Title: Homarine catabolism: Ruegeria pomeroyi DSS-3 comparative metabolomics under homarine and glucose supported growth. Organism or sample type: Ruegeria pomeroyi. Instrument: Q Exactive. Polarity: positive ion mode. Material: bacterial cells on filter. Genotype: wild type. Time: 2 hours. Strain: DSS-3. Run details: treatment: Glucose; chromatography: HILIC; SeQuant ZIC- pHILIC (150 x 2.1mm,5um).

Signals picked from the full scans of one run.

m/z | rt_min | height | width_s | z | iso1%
150.078 | 4.16 | 1.0e5 | 20 | - | -
163.095 | 4.16 | 5.6e4 | 8 | - | -
69.045 | 4.16 | 3.2e4 | 8 | - | -
163.117 | 4.16 | 2.9e4 | 8 | - | -
131.156 | 4.16 | 1.7e4 | 8 | - | -
355.368 | 4.16 | 1.7e4 | 27 | - | -
182.134 | 4.17 | 4.9e4 | 8 | - | -
278.903 | 4.17 | 2.7e4 | 78 | - | -
156.138 | 4.19 | 2.1e4 | 49 | - | -
153.091 | 4.19 | 1.6e4 | 81 | - | -
392.288 | 4.22 | 2.8e4 | 206 | - | -
394.353 | 4.22 | 1.8e4 | 34 | - | -
478.865 | 4.22 | 1.6e4 | 67 | - | -
186.185 | 4.24 | 2.4e4 | 43 | - | -
340.348 | 4.24 | 1.6e4 | 58 | - | -
230.248 | 4.25 | 1.1e5 | 36 | - | -
250.988 | 4.25 | 5.6e4 | 109 | - | -
336.326 | 4.25 | 4.1e4 | 219 | - | -
133.064 | 4.25 | 3.1e4 | 32 | - | -
445.165 | 4.25 | 2.8e4 | 24 | - | -
188.128 | 4.25 | 2.7e4 | 12 | - | -
150.027 | 4.25 | 2.6e4 | 174 | - | -
396.916 | 4.25 | 2.4e4 | 24 | - | -
474.894 | 4.25 | 2.4e4 | 52 | - | -
94.046 | 4.25 | 2.3e4 | 42 | - | -
169.122 | 4.25 | 2.2e4 | 38 | - | -
139.050 | 4.25 | 2.2e4 | 4 | - | -
200.128 | 4.25 | 2.1e4 | 30 | - | -
424.363 | 4.25 | 2.0e4 | 98 | - | -
226.824 | 4.25 | 2.0e4 | 29 | - | -
681.483 | 4.25 | 2.0e4 | 27 | - | -
273.254 | 4.25 | 1.9e4 | 32 | - | -
174.185 | 4.25 | 1.9e4 | 15 | - | -
218.937 | 4.25 | 1.9e4 | 89 | - | -
302.147 | 4.25 | 1.8e4 | 26 | - | -
176.126 | 4.25 | 1.8e4 | 22 | - | -
240.171 | 4.25 | 1.8e4 | 16 | - | -
354.337 | 4.25 | 1.6e4 | 10 | - | -
286.212 | 4.25 | 1.6e4 | 12 | - | -
315.301 | 4.27 | 4.8e4 | 58 | - | -
127.074 | 4.31 | 4.4e4 | 5 | - | -
139.050 | 4.39 | 3.1e4 | 10 | - | -
275.117 | 4.39 | 1.8e4 | 17 | - | -
356.880 | 4.39 | 1.6e4 | 42 | - | -
94.046 | 4.47 | 2.0e4 | 11 | - | -
405.135 | 4.49 | 6.8e4 | 45 | 1 | 17
84.064 | 4.50 | 1.2e5 | 152 | - | -
209.154 | 4.54 | 1.7e4 | 114 | - | -
377.146 | 4.57 | 2.9e4 | 32 | - | -
319.055 | 4.60 | 5.3e4 | 29 | - | -
237.196 | 4.60 | 1.6e4 | 59 | - | -
382.150 | 4.62 | 1.8e4 | 22 | - | -
385.158 | 4.62 | 1.7e4 | 21 | - | -
187.144 | 4.63 | 1.6e4 | 91 | - | -
108.964 | 4.65 | 1.7e4 | 23 | - | -
136.076 | 4.66 | 3.0e4 | 57 | - | -
123.941 | 4.66 | 2.7e4 | 24 | - | -
94.046 | 4.66 | 1.7e4 | 11 | - | -
67.030 | 4.66 | 1.6e4 | 87 | - | -
112.062 | 4.68 | 4.8e4 | 20 | - | -
404.032 | 4.68 | 2.3e4 | 20 | - | -
384.157 | 4.69 | 4.5e4 | 39 | - | -
262.144 | 4.71 | 1.6e4 | 46 | - | -
154.098 | 4.73 | 1.6e5 | 5 | - | -
125.071 | 4.73 | 1.2e5 | 4 | - | -
152.082 | 4.73 | 1.2e5 | 6 | - | -
126.066 | 4.73 | 1.2e5 | 4 | - | -
138.066 | 4.73 | 1.2e5 | 4 | - | -
111.092 | 4.73 | 9.7e4 | 4 | - | -
108.056 | 4.73 | 9.7e4 | 5 | - | -
84.056 | 4.73 | 9.5e4 | 4 | - | -
139.097 | 4.73 | 8.9e4 | 4 | - | -
156.077 | 4.73 | 8.7e4 | 7 | - | -
150.103 | 4.73 | 7.8e4 | 4 | - | -
109.076 | 4.73 | 7.3e4 | 4 | - | -
117.066 | 4.73 | 7.0e4 | 4 | - | -
126.103 | 4.73 | 6.7e4 | 6 | - | -
128.082 | 4.73 | 6.4e4 | 4 | - | -
100.051 | 4.73 | 6.3e4 | 4 | - | -
232.119 | 4.73 | 6.0e4 | 4 | - | -
145.097 | 4.73 | 5.8e4 | 4 | - | -
139.087 | 4.73 | 5.8e4 | 7 | - | -
153.077 | 4.73 | 5.8e4 | 6 | - | -
115.087 | 4.73 | 5.7e4 | 16 | - | -
96.056 | 4.73 | 5.3e4 | 6 | - | -
141.066 | 4.73 | 4.1e4 | 7 | - | -
203.105 | 4.73 | 4.0e4 | 6 | - | -
233.114 | 4.73 | 3.8e4 | 6 | - | -
234.134 | 4.73 | 3.7e4 | 9 | - | -
142.098 | 4.73 | 3.6e4 | 7 | - | -
121.076 | 4.73 | 3.4e4 | 4 | - | -
204.124 | 4.73 | 3.3e4 | 5 | - | -
139.050 | 4.73 | 2.8e4 | 18 | - | -
144.077 | 4.73 | 2.7e4 | 7 | - | -
153.102 | 4.73 | 2.2e4 | 7 | - | -
170.129 | 4.73 | 1.8e4 | 35 | - | -
132.056 | 4.73 | 1.6e4 | 63 | - | -
192.945 | 4.74 | 2.4e4 | 21 | - | -
133.084 | 4.74 | 2.0e4 | 29 | - | -
166.050 | 4.74 | 2.0e4 | 77 | - | -
278.211 | 4.74 | 1.9e4 | 134 | - | -
167.154 | 4.74 | 1.9e4 | 37 | - | -
107.967 | 4.76 | 1.1e5 | 25 | - | -
148.994 | 4.76 | 3.2e4 | 23 | - | -
624.206 | 4.79 | 1.6e4 | 18 | - | -
134.090 | 4.80 | 3.6e4 | 30 | - | -
311.233 | 4.80 | 2.1e4 | 209 | - | -
182.109 | 4.82 | 2.2e4 | 25 | - | -
227.163 | 4.82 | 1.7e4 | 28 | - | -
154.044 | 4.82 | 1.7e4 | 161 | - | -
181.102 | 4.84 | 1.5e5 | 35 | - | -
135.097 | 4.84 | 5.9e4 | 18 | - | -
133.064 | 4.85 | 2.6e4 | 25 | - | -
273.089 | 4.87 | 1.2e5 | 29 | 1 | 11
269.101 | 4.87 | 4.3e4 | 28 | - | -
170.060 | 4.87 | 3.6e4 | 18 | - | -
95.025 | 4.88 | 1.6e5 | 19 | - | -
165.074 | 4.88 | 2.8e4 | 34 | - | -
383.218 | 4.90 | 1.6e4 | 137 | - | -
144.138 | 4.91 | 9.6e4 | 28 | - | -
180.096 | 4.91 | 2.4e4 | 13 | - | -
142.098 | 4.91 | 1.7e4 | 9 | - | -
105.045 | 4.93 | 6.3e4 | 218 | - | -
137.082 | 4.93 | 4.6e4 | 8 | - | -
134.118 | 4.93 | 3.6e4 | 31 | - | -
164.093 | 4.93 | 1.9e4 | 7 | - | -
149.082 | 4.93 | 1.8e4 | 11 | - | -
99.067 | 4.93 | 1.8e4 | 16 | - | -
135.097 | 4.96 | 5.7e4 | 21 | - | -
275.117 | 4.96 | 2.5e4 | 9 | - | -
245.088 | 4.96 | 2.1e4 | 26 | - | -
162.076 | 4.98 | 9.2e4 | 37 | - | -
211.108 | 4.98 | 1.6e4 | 38 | - | -
151.092 | 4.99 | 1.8e4 | 60 | - | -
284.295 | 5.01 | 2.2e4 | 25 | - | -
186.222 | 5.06 | 2.4e4 | 49 | - | -
199.181 | 5.06 | 2.0e4 | 95 | - | -
102.055 | 5.06 | 1.6e4 | 23 | - | -
137.059 | 5.07 | 6.4e4 | 17 | - | -
120.102 | 5.07 | 2.3e4 | 13 | - | -
119.036 | 5.07 | 2.0e4 | 22 | - | -
222.149 | 5.07 | 2.0e4 | 82 | - | -
225.066 | 5.07 | 1.8e4 | 20 | - | -
166.050 | 5.09 | 1.6e4 | 8 | - | -
95.025 | 5.10 | 1.5e5 | 24 | - | -
218.936 | 5.10 | 1.9e4 | 40 | - | -
80.949 | 5.10 | 1.7e4 | 40 | - | -
210.058 | 5.13 | 1.6e4 | 41 | - | -
94.046 | 5.15 | 2.0e4 | 27 | - | -
67.030 | 5.15 | 1.8e4 | 53 | - | -
89.072 | 5.17 | 6.0e4 | 4 | - | -
128.082 | 5.17 | 3.7e4 | 4 | - | -
141.047 | 5.18 | 6.4e4 | 25 | - | -
275.117 | 5.18 | 2.5e4 | 8 | - | -
150.091 | 5.18 | 1.7e4 | 13 | - | -
148.087 | 5.25 | 1.9e5 | 4 | - | -
176.093 | 5.25 | 1.8e5 | 4 | - | -
117.066 | 5.25 | 1.7e5 | 4 | - | -
153.077 | 5.25 | 1.6e5 | 5 | - | -
127.087 | 5.25 | 1.6e5 | 4 | - | -
115.087 | 5.25 | 1.5e5 | 4 | - | -
139.087 | 5.25 | 1.4e5 | 4 | - | -
100.051 | 5.25 | 1.2e5 | 4 | - | -
195.124 | 5.25 | 1.2e5 | 4 | - | -
96.056 | 5.25 | 1.2e5 | 4 | - | -
195.088 | 5.25 | 1.1e5 | 5 | - | -
232.119 | 5.25 | 1.1e5 | 4 | - | -
233.114 | 5.25 | 1.0e5 | 6 | - | -
131.082 | 5.25 | 9.8e4 | 7 | - | -
204.124 | 5.25 | 8.7e4 | 9 | - | -
142.061 | 5.25 | 8.4e4 | 9 | - | -
111.067 | 5.25 | 8.2e4 | 4 | - | -
107.061 | 5.25 | 8.0e4 | 4 | - | -
141.066 | 5.25 | 7.6e4 | 6 | - | -
143.082 | 5.25 | 7.2e4 | 6 | - | -
121.076 | 5.25 | 7.1e4 | 7 | - | -
99.092 | 5.25 | 6.8e4 | 4 | - | -
127.062 | 5.25 | 6.4e4 | 4 | - | -
87.092 | 5.25 | 6.2e4 | 5 | - | -
111.080 | 5.25 | 6.1e4 | 5 | - | -
129.102 | 5.25 | 6.0e4 | 4 | - | -
120.056 | 5.25 | 6.0e4 | 5 | - | -
145.097 | 5.25 | 5.9e4 | 5 | - | -
85.040 | 5.25 | 5.5e4 | 4 | - | -
127.050 | 5.25 | 4.9e4 | 4 | - | -
262.142 | 5.25 | 4.6e4 | 4 | - | -
157.097 | 5.25 | 4.6e4 | 5 | - | -
93.045 | 5.25 | 4.3e4 | 192 | - | -
198.124 | 5.25 | 3.8e4 | 7 | - | -
100.087 | 5.25 | 3.6e4 | 9 | - | -
133.064 | 5.25 | 3.0e4 | 21 | - | -
84.045 | 5.25 | 3.0e4 | 35 | - | -
132.077 | 5.25 | 2.9e4 | 7 | - | -
159.076 | 5.25 | 2.7e4 | 4 | - | -
228.123 | 5.25 | 1.9e4 | 41 | - | -
61.040 | 5.36 | 1.7e5 | 42 | - | -
304.285 | 5.44 | 1.8e4 | 125 | - | -
143.083 | 5.45 | 4.7e4 | 4 | - | -
144.928 | 5.45 | 2.4e4 | 42 | - | -
121.101 | 5.45 | 1.8e4 | 29 | - | -
